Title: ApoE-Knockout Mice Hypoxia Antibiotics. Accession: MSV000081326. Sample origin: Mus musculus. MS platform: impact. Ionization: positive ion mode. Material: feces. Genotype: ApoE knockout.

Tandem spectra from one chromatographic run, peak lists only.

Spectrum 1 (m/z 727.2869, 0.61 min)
126.0549;0.286
151.0387;0.289
167.0346;0.413
179.0325;0.306
197.0444;0.289
204.0857;0.711
274.0919;1.000
292.1007;0.456
417.1970;0.258
506.2462;0.414

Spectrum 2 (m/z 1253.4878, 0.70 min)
126.0548;0.222
186.0756;0.307
204.0868;1.000
274.0912;0.794
292.1029;0.543
306.1661;0.440
366.1410;0.226
495.1817;0.629
657.2334;0.234
800.3398;0.255

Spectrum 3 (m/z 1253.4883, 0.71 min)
186.0764;0.249
189.0869;0.156
204.0865;1.000
274.0915;0.861
292.1022;0.542
306.1645;0.335
366.1357;0.164
495.1810;0.529
509.2440;0.279
800.3369;0.212

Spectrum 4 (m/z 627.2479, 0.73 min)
121.0282;0.185
126.0551;0.215
167.0336;0.383
179.0329;0.184
186.0768;0.269
189.0864;0.195
197.0444;0.414
204.0871;0.416
274.0908;1.000
292.1010;0.250

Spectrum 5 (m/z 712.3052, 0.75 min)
167.0344;0.355
186.0767;0.239
197.0453;0.323
215.0538;0.171
256.0788;0.180
274.0910;1.000
292.1013;0.331
476.2820;0.526
679.3607;0.768
680.3609;0.282

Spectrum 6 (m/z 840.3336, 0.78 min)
167.0339;0.229
197.0454;0.243
204.0875;0.161
217.1175;0.217
274.0922;1.000
275.0941;0.174
292.1031;0.289
498.2211;0.213
516.2286;0.150
732.3389;0.292

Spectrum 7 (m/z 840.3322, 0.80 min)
126.0577;0.326
138.0544;0.363
186.0772;0.329
197.0459;0.420
204.0862;0.500
274.0905;1.000
292.1012;0.587
516.2319;0.354
732.3425;0.397
733.3459;0.336

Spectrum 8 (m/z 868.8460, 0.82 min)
167.0335;0.278
197.0447;0.239
204.0853;0.243
217.1174;0.155
274.0913;1.000
275.0934;0.143
292.1014;0.326
555.2436;0.283
573.2495;0.298
789.3586;0.291

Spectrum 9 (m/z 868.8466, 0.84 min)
167.0340;0.248
197.0448;0.203
204.0871;0.191
256.0811;0.150
274.0920;1.000
275.0938;0.150
292.1017;0.372
555.2399;0.177
573.2516;0.256
789.3613;0.240

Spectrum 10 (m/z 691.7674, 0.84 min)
121.0279;0.196
126.0538;0.248
167.0341;0.369
186.0771;0.201
204.0866;0.331
214.0707;0.214
219.1341;0.230
274.0916;1.000
292.1025;0.278
435.2066;0.286

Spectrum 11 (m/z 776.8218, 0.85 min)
167.0333;0.238
197.0463;0.267
204.0863;0.248
274.0911;1.000
275.0938;0.207
292.1030;0.271
399.1905;0.146
417.2000;0.147
516.2673;0.290
605.3079;0.257

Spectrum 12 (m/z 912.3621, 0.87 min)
167.0345;0.184
186.0766;0.108
197.0444;0.116
274.0914;1.000
275.0949;0.157
292.1009;0.285
642.2690;0.109
660.2812;0.161
876.3916;0.296
877.3916;0.117

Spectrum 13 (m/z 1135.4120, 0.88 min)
138.0547;0.320
167.0345;0.187
168.0647;0.470
186.0758;0.177
204.0865;0.937
274.0914;1.000
275.0965;0.188
292.1027;0.490
366.1385;0.838
657.2330;0.276

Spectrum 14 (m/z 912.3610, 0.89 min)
167.0329;0.204
197.0441;0.110
204.0866;0.170
274.0907;1.000
275.0954;0.135
292.1016;0.318
642.2721;0.115
660.2828;0.243
876.3922;0.214
877.3916;0.132

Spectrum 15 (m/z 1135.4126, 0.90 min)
138.0554;0.241
167.0330;0.138
168.0655;0.313
197.0446;0.154
204.0863;0.682
274.0913;1.000
292.1013;0.500
366.1377;0.571
367.1414;0.125
657.2320;0.130

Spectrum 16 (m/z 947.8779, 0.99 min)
167.0349;0.203
186.0766;0.228
197.0432;0.211
204.0856;0.365
256.0773;0.186
274.0914;1.000
292.1024;0.324
366.1359;0.224
603.2925;0.158
731.3199;0.180

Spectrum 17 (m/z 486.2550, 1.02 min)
86.0974;0.129
131.1172;0.224
169.1265;0.134
181.0956;0.147
208.0957;0.134
216.0937;0.147
225.1296;0.147
227.1020;0.139
245.1131;1.000
246.1165;0.149

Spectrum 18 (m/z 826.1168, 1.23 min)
146.0595;0.113
188.0696;0.611
189.0723;0.067
204.0844;0.065
205.0963;0.164
274.0871;0.073
419.2486;0.057
622.0269;1.000
623.0287;0.185
624.0345;0.092

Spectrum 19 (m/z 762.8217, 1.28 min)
126.0542;0.355
186.0769;0.319
196.0575;0.290
197.0432;0.448
204.0866;0.430
256.0810;0.295
274.0916;1.000
275.0965;0.417
292.0996;0.306
577.3190;0.381

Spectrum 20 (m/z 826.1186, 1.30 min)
146.0569;0.045
168.0609;0.028
188.0701;0.407
189.0758;0.095
204.0832;0.028
205.0965;0.128
477.9905;0.028
540.0146;0.042
622.0259;1.000
623.0311;0.109

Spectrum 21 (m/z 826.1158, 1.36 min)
146.0612;0.037
188.0704;0.533
189.0730;0.091
205.0975;0.114
206.0980;0.031
378.0464;0.025
540.0026;0.043
622.0272;1.000
623.0316;0.112
624.0286;0.035

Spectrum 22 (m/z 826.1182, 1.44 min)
138.0528;0.047
168.0639;0.048
188.0700;0.568
189.0771;0.090
204.0867;0.049
205.0960;0.135
324.1341;0.048
366.1389;0.055
622.0276;1.000
623.0395;0.182

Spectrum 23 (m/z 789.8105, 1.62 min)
121.0282;0.189
167.0331;0.191
197.0443;0.183
204.0845;0.226
227.1028;0.238
274.0912;1.000
292.1009;0.307
344.1796;0.645
431.2129;0.182
631.2911;0.403

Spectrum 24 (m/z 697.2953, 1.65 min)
121.0274;0.137
126.0547;0.158
167.0340;0.329
186.0744;0.200
197.0444;0.206
204.0865;0.222
256.0796;0.138
274.0917;1.000
275.0960;0.142
292.1022;0.233

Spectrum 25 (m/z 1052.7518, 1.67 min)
126.0545;0.127
167.0340;0.169
186.0765;0.149
197.0444;0.089
204.0868;0.368
256.0815;0.106
274.0914;1.000
275.0946;0.118
292.1011;0.301
366.1393;0.091

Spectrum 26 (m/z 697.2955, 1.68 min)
167.0339;0.268
186.0758;0.182
197.0442;0.228
204.0868;0.272
247.1107;0.238
274.0913;1.000
292.1020;0.248
316.1323;0.158
446.2590;0.143
449.2050;0.202

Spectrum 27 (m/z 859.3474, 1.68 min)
126.0529;0.259
138.0547;0.813
163.0612;0.306
168.0671;0.226
186.0759;0.332
204.0865;1.000
274.0928;0.329
324.1352;0.204
366.1375;0.428
589.2848;0.236

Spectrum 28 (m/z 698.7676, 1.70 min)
126.0545;0.177
167.0343;0.287
186.0757;0.231
197.0451;0.327
204.0857;0.365
247.1102;0.225
274.0910;1.000
275.0957;0.265
292.1009;0.305
316.1324;0.250

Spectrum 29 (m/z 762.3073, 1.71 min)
167.0346;0.407
179.0343;0.384
182.0428;0.293
196.0583;0.378
204.0867;0.461
215.0583;0.306
274.0908;1.000
316.1014;0.430
317.1045;0.279
534.2771;0.426

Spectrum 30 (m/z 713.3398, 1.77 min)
126.0542;0.338
167.0337;0.453
183.1496;0.224
186.0765;0.299
197.0446;0.286
204.0860;0.521
211.1447;0.300
274.0918;1.000
292.1017;0.241
656.3626;0.487

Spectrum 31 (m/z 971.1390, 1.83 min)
106.0648;0.239
107.0670;0.034
160.0426;0.171
174.0552;0.165
192.0475;0.204
333.0907;0.039
350.1160;0.342
351.1191;0.070
622.0286;1.000
623.0312;0.153

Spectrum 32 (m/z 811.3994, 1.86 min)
126.0543;0.301
138.0545;0.172
167.0341;0.250
186.0760;0.398
197.0441;0.247
204.0859;0.555
215.1390;0.270
274.0915;1.000
292.1020;0.342
751.4342;0.245

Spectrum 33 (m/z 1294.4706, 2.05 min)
160.0428;0.635
191.0817;0.283
337.2562;0.193
350.1156;1.000
351.1185;0.218
462.2648;0.768
463.2668;0.300
480.2796;0.504
498.2879;0.412
516.3024;0.201

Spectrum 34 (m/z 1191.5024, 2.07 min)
337.2500;0.152
462.2652;1.000
463.2701;0.345
464.2690;0.120
480.2767;0.641
481.2795;0.194
498.2878;0.532
499.2898;0.143
516.2917;0.142
1031.5876;0.135

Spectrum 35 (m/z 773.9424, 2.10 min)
126.0219;0.494
337.2516;0.229
338.2553;0.067
355.2622;0.162
462.2661;0.496
463.2695;0.162
480.2765;1.000
481.2798;0.251
482.2780;0.081
498.2860;0.099

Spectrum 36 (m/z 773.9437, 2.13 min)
126.0216;0.624
337.2511;0.287
338.2560;0.082
355.2627;0.260
356.2654;0.083
462.2659;0.573
463.2695;0.213
480.2765;1.000
481.2788;0.337
498.2857;0.115

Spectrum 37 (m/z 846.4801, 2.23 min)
267.1750;0.102
331.1898;0.078
337.2521;0.232
338.2569;0.086
462.2667;1.000
463.2679;0.251
464.2682;0.096
480.2764;0.246
481.2787;0.072
498.2867;0.077

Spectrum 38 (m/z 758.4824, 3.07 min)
85.0287;0.063
165.0919;0.038
183.1757;0.026
184.0705;0.047
285.2050;0.119
344.2788;1.000
345.2815;0.200
346.2830;0.043

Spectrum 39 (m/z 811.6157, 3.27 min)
104.1065;0.308
105.1121;0.051
165.0918;0.033
184.0733;0.910
185.0727;0.040
258.1096;0.044
476.3128;0.097
494.3236;1.000
495.3263;0.238
496.3312;0.045

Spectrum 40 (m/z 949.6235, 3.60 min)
104.1069;0.344
184.0337;0.053
184.0736;0.567
185.0753;0.050
258.1132;0.063
478.3283;0.089
496.3378;1.000
497.3411;0.255
498.3416;0.082
518.3152;0.056

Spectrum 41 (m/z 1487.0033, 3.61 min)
104.1070;0.087
184.0738;0.089
478.3299;0.030
496.3403;1.000
497.3434;0.233
498.3450;0.037
599.4390;0.031
991.6714;0.419
992.6758;0.254
993.6768;0.070

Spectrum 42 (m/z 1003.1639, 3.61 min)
104.1067;0.371
184.0734;0.357
459.2479;0.252
478.3273;0.069
496.3387;1.000
497.3426;0.307
518.3217;0.688
519.3242;0.213
991.6708;0.129
992.6767;0.094

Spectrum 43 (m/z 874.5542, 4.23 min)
198.0502;0.070
310.3067;0.145
341.2403;0.060
341.3036;1.000
342.3066;0.211
421.2679;0.081
464.3087;0.205
465.3192;0.085
482.3229;0.415
483.3251;0.161

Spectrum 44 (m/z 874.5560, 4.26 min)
104.1080;0.139
310.3103;0.139
341.3038;1.000
342.3114;0.175
421.2763;0.089
464.3109;0.180
465.3146;0.101
482.3232;0.504
483.3258;0.091
546.3533;0.129

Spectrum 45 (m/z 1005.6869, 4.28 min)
104.1077;0.159
184.0727;0.371
185.0732;0.022
258.1150;0.023
487.2770;0.034
506.3612;0.065
524.3685;1.000
525.3752;0.275
526.3770;0.098
546.3521;0.064

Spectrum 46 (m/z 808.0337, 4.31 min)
104.1070;0.534
146.9801;0.121
184.0718;0.238
341.3058;0.093
487.2798;0.953
488.2812;0.217
489.2860;0.076
524.3646;0.068
546.3502;1.000
547.3539;0.345

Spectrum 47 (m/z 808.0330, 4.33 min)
86.0986;0.091
104.1068;0.580
184.0741;0.164
487.2075;0.094
487.2779;1.000
488.2816;0.320
524.3687;0.074
546.3509;0.891
547.3566;0.318
548.3621;0.071

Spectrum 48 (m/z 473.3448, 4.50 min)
80.9408;0.080
118.0312;0.103
149.1324;0.062
165.0835;0.076
213.1404;0.084
282.0791;0.070
373.2726;0.066
381.2052;0.084
410.3662;0.064
473.3439;1.000

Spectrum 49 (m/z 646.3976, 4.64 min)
166.0955;0.021
181.0067;0.030
199.0215;0.129
468.3573;0.024
469.3631;1.000
470.3680;0.365
471.3694;0.072
627.3807;0.033
646.3988;0.075

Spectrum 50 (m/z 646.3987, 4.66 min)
165.0897;0.042
181.0111;0.020
199.0217;0.106
200.0247;0.023
468.3588;0.030
469.3639;1.000
470.3662;0.326
471.3682;0.089
627.3833;0.034
646.3973;0.074

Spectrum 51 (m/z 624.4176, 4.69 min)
165.0905;0.127
331.9523;0.032
393.9704;0.040
413.9749;0.032
455.9870;0.051
475.9935;0.036
477.9897;0.071
540.0048;0.143
558.0179;0.071
622.0284;1.000

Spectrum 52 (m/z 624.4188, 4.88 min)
165.0908;0.162
331.9536;0.025
393.9711;0.042
413.9773;0.026
455.9861;0.050
475.9933;0.063
477.9874;0.079
540.0078;0.139
558.0129;0.048
622.0291;1.000

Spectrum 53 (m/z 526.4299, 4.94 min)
104.1058;0.246
125.0015;0.185
133.0847;0.605
134.0900;0.149
177.1120;0.351
184.0735;1.000
239.1475;0.218
327.2006;0.187
341.3009;0.167
524.3627;0.200

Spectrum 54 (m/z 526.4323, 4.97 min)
104.1057;0.320
124.9983;0.107
134.0907;0.091
184.0728;1.000
185.0771;0.126
185.1324;0.095
199.0392;0.103
282.2790;0.222
327.2027;0.279
466.2422;0.093

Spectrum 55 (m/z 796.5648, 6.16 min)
86.0938;0.107
146.9834;0.370
162.9498;0.113
184.0736;1.000
185.0780;0.151
592.5383;0.107
613.4836;0.224
737.4728;0.136
737.5157;0.197
796.5646;0.255

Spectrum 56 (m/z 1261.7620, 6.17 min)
138.0564;0.132
144.0646;0.137
168.0673;0.080
186.0763;0.512
187.0779;0.115
204.0863;0.881
205.0887;0.083
366.1392;1.000
367.1454;0.232
572.5229;0.087

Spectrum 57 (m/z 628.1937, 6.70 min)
223.0644;0.603
225.0426;0.588
281.0527;0.268
285.0083;0.460
286.0092;0.269
299.0614;0.872
355.0702;1.000
356.0693;0.414
357.0654;0.275
359.0281;0.283

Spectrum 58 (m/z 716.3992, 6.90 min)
119.0850;1.000
120.0899;0.143
133.0634;0.135
165.0901;0.067
184.0721;0.266
221.1028;0.055
237.0940;0.083
251.1118;0.058
303.1792;0.095
699.3721;0.065

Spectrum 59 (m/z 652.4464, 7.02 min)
184.0735;0.177
218.1526;1.000
219.1518;0.104
250.2484;0.112
264.2699;0.277
265.2735;0.248
266.2818;0.114
435.3007;0.825
436.3030;0.214
650.4971;0.110

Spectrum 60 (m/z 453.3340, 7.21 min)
110.0936;0.048
170.1582;0.067
184.8777;0.057
187.0368;1.000
188.0407;0.131
205.0483;0.135
310.3115;0.063
330.0674;0.057
451.3718;0.074

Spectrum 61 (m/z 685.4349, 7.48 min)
123.1105;0.042
264.2690;0.048
282.2424;0.039
283.2845;0.045
284.3009;0.062
300.2873;0.050
496.2662;0.043
553.3490;0.064
609.3973;0.053
685.4360;1.000

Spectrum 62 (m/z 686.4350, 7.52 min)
93.0673;0.041
264.2634;0.025
294.3129;0.038
300.2898;0.064
441.2125;0.037
447.3028;0.039
453.7825;0.041
497.2669;0.026
609.3901;0.035
686.4395;1.000

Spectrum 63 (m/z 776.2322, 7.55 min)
167.0521;0.202
184.0727;0.396
223.0634;0.318
281.0493;0.185
299.0620;0.419
355.0697;1.000
356.0708;0.250
359.0277;0.600
360.0311;0.217
371.0996;0.275
